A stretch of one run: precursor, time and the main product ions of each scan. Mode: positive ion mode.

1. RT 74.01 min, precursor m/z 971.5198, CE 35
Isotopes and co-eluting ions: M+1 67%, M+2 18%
664.2094 <0.308>; 780.9987 <0.531>; 825.0190 <0.306>; 841.5513 <0.396>; 887.3008 <0.324>; 898.9959 <1.000>; 946.5576 <0.300>; 947.7591 <0.440>; 950.9304 <0.275>; 954.8207 <0.535>

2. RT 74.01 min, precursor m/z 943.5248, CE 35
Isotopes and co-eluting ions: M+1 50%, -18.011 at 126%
464.7215 <0.070>; 610.3148 <0.105>; 648.7132 <0.161>; 798.7855 <0.044>; 817.2585 <0.159>; 856.9272 <0.233>; 865.5754 <0.190>; 878.2888 <0.204>; 882.9926 <1.000>; 896.9317 <0.119>

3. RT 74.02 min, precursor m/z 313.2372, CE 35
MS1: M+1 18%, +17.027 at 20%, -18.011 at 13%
209.2148 <0.043>; 227.0703 <0.139>; 259.1877 <0.049>; 277.2040 <0.389>; 295.2392 <1.000>; 304.2637 <0.033>

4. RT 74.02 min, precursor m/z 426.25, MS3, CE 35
327.2388 <0.065>; 398.3212 <1.000>

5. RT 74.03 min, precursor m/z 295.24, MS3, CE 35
241.2333 <0.049>; 259.1383 <0.124>; 277.2817 <1.000>

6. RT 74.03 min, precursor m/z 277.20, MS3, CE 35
135.0506 <0.426>; 147.2056 <0.290>; 149.1769 <0.655>; 159.1012 <0.263>; 173.1399 <0.573>; 177.1438 <0.261>; 221.1325 <0.293>; 231.1362 <0.335>; 241.2263 <0.921>; 259.2841 <1.000>

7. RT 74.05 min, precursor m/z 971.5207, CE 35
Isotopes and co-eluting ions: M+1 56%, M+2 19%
348.6992 <0.413>; 377.4055 <0.436>; 403.3222 <0.324>; 445.4637 <0.229>; 568.2752 <0.130>; 617.7441 <0.309>; 727.3472 <0.300>; 758.4726 <0.443>; 784.7355 <1.000>; 832.0433 <0.282>

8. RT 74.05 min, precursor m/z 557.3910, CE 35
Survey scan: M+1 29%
398.2764 <0.045>; 426.2923 <1.000>; 539.4672 <0.066>

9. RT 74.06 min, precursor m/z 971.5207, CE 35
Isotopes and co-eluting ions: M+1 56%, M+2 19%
605.4752 <0.467>; 742.7667 <0.479>; 748.6771 <0.440>; 768.7823 <0.470>; 779.4267 <0.903>; 870.2263 <0.684>; 874.1570 <1.000>; 879.8050 <0.731>; 947.4868 <0.464>; 954.9936 <0.514>

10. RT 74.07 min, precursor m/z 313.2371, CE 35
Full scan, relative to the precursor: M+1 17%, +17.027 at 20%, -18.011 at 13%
209.0233 <0.046>; 227.0865 <0.090>; 259.2543 <0.060>; 277.3091 <0.409>; 295.1446 <1.000>

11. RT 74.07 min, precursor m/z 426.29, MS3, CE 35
327.3692 <0.068>; 398.3254 <1.000>

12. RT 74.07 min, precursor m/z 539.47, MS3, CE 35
380.2950 <0.246>; 381.3312 <0.069>; 398.2634 <0.073>; 399.2230 <0.053>; 426.1943 <0.340>; 468.4115 <0.033>; 493.3967 <1.000>; 511.4190 <0.107>; 520.8220 <0.038>; 521.4377 <0.734>

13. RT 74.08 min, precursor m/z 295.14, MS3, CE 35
241.1823 <0.048>; 259.2471 <0.110>; 277.2724 <1.000>

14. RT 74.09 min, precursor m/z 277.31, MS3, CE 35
135.1011 <0.234>; 149.0858 <0.335>; 161.0733 <0.194>; 162.9007 <0.196>; 173.0531 <0.184>; 177.0992 <0.177>; 185.1561 <0.264>; 221.0971 <0.144>; 241.2797 <0.297>; 259.2877 <1.000>

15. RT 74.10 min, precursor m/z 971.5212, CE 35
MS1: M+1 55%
638.5469 <0.411>; 677.5128 <0.414>; 743.4407 <0.531>; 752.5576 <0.487>; 872.4379 <1.000>; 911.2504 <0.561>; 913.6865 <0.423>; 925.9656 <0.667>; 954.1204 <0.490>; 954.8293 <0.432>

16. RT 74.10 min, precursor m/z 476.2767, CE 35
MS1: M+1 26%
335.2911 <1.000>; 458.2574 <0.071>

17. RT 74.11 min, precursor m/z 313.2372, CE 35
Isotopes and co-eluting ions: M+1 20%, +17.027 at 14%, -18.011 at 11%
209.0675 <0.052>; 227.0948 <0.149>; 259.0829 <0.034>; 277.1674 <0.658>; 295.1162 <1.000>

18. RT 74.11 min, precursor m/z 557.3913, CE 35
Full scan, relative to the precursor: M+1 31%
398.1910 <0.060>; 426.2247 <1.000>; 539.3531 <0.065>

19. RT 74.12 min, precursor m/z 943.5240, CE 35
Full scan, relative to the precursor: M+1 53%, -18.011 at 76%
276.2599 <0.338>; 533.4869 <0.270>; 545.7226 <0.279>; 578.3695 <1.000>; 778.4727 <0.659>; 790.0720 <0.334>; 808.9421 <0.222>; 864.4293 <0.721>; 924.7448 <0.298>; 925.3632 <0.464>

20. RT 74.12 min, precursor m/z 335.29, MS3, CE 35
109.0696 <0.302>; 122.9763 <0.350>; 131.1566 <0.461>; 133.0216 <0.330>; 135.1156 <0.548>; 145.0812 <0.410>; 158.9752 <0.383>; 161.1228 <0.357>; 173.1061 <0.459>; 261.2316 <1.000>

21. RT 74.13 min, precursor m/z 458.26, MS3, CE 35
158.0025 <0.236>; 175.8694 <0.296>; 253.2013 <0.356>; 261.3827 <0.570>; 269.2472 <0.161>; 307.2196 <0.408>; 345.3726 <0.159>; 369.4480 <0.181>; 415.3215 <1.000>; 440.3254 <0.493>

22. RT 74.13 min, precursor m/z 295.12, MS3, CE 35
173.0138 <0.052>; 241.2360 <0.049>; 259.2150 <0.152>; 277.2271 <1.000>

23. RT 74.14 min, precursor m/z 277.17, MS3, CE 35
132.9639 <0.167>; 135.2145 <0.164>; 148.9191 <0.305>; 159.1253 <0.209>; 163.2396 <0.221>; 180.9731 <0.202>; 207.0611 <0.241>; 231.3178 <0.166>; 241.1733 <0.517>; 259.2299 <1.000>

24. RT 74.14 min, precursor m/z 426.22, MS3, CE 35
327.2762 <0.057>; 398.2471 <1.000>

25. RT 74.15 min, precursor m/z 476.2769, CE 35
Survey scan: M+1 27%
335.3106 <1.000>; 458.2470 <0.087>

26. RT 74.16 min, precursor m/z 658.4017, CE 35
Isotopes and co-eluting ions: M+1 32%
299.3331 <0.286>; 317.1506 <1.000>; 462.7550 <0.146>; 499.4955 <0.241>; 513.2649 <0.237>; 526.4131 <0.196>; 527.4311 <0.474>; 541.1802 <0.220>; 596.6031 <0.323>; 623.3246 <0.892>

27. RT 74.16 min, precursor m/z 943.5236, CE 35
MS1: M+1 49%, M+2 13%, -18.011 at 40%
528.3819 <0.616>; 541.7666 <0.610>; 689.9269 <0.791>; 825.7817 <0.901>; 845.2222 <1.000>; 852.6881 <0.879>; 861.9990 <0.818>; 889.2109 <0.840>; 897.7384 <0.593>; 924.9845 <0.592>

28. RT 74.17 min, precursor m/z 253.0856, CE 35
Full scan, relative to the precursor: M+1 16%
151.0711 <1.000>; 152.0074 <0.090>; 154.9780 <0.168>; 178.8784 <0.126>; 197.0755 <0.155>; 209.0895 <0.102>; 211.2277 <0.100>; 224.9607 <0.260>; 235.1770 <0.264>; 238.1942 <0.250>

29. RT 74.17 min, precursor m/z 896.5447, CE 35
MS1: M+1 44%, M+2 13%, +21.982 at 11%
343.2603 <0.127>; 554.3544 <0.081>; 629.5352 <0.037>; 717.7248 <0.039>; 765.3135 <0.040>; 778.8832 <0.035>; 806.8795 <0.033>; 878.4963 <1.000>

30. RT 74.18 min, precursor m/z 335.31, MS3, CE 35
109.0053 <0.492>; 121.0726 <0.572>; 132.9803 <0.424>; 135.0259 <0.542>; 145.2009 <0.519>; 149.0327 <0.488>; 161.1343 <0.574>; 173.1451 <0.545>; 187.1809 <0.495>; 261.2602 <1.000>

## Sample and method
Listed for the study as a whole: food metagenome, blank sample
Instrument: LTQ-FT (Thermo Fisher Scientific)
This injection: food: Natto; organism: food metagenome
Study: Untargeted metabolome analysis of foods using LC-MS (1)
